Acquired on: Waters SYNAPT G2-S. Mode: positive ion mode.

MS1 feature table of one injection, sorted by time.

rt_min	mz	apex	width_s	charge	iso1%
9.81	821.653	2.7e2	10	-	-
9.81	170.096	2.4e2	5	-	-
9.83	628.499	6.7e2	12	-	-
9.83	733.520	5.7e2	46	-	-
9.83	435.367	4.9e2	7	-	-
9.83	920.719	4.6e2	20	-	-
9.83	717.558	4.4e2	7	-	-
9.83	640.494	4.4e2	8	-	-
9.83	790.588	4.3e2	13	-	-
9.83	473.311	4.0e2	29	-	-
9.83	716.550	3.8e2	13	-	-
9.83	646.462	3.8e2	16	-	-
9.83	745.581	3.7e2	6	-	-
9.83	418.264	3.6e2	79	-	-
9.83	605.403	3.4e2	9	-	-
9.83	554.462	3.3e2	9	-	-
9.83	751.440	3.0e2	5	-	-
9.83	644.494	3.0e2	7	-	-
9.83	905.691	2.8e2	11	-	-
9.84	584.474	1.0e3	9	-	-
9.84	733.538	8.2e2	35	1	53
9.84	496.421	7.0e2	11	-	-
9.84	794.588	6.1e2	8	-	-
9.84	551.339	4.8e2	22	-	-
9.84	727.540	4.5e2	62	-	-
9.84	605.389	3.1e2	16	-	-
9.84	561.365	2.9e2	6	-	-
9.84	621.460	2.9e2	7	-	-
9.84	815.586	2.8e2	8	-	-
9.84	777.630	2.8e2	7	-	-
9.84	490.286	2.1e2	7	-	-
9.86	540.447	1.6e3	6	1	23
9.86	406.329	8.5e2	3	-	-
9.86	422.303	5.9e2	4	-	-
9.86	795.606	5.8e2	26	-	-
9.86	421.351	4.5e2	8	-	-
9.86	407.337	4.4e2	10	-	-
9.86	452.394	4.2e2	13	-	-
9.86	621.451	3.2e2	11	-	-
9.86	806.607	2.9e2	10	-	-
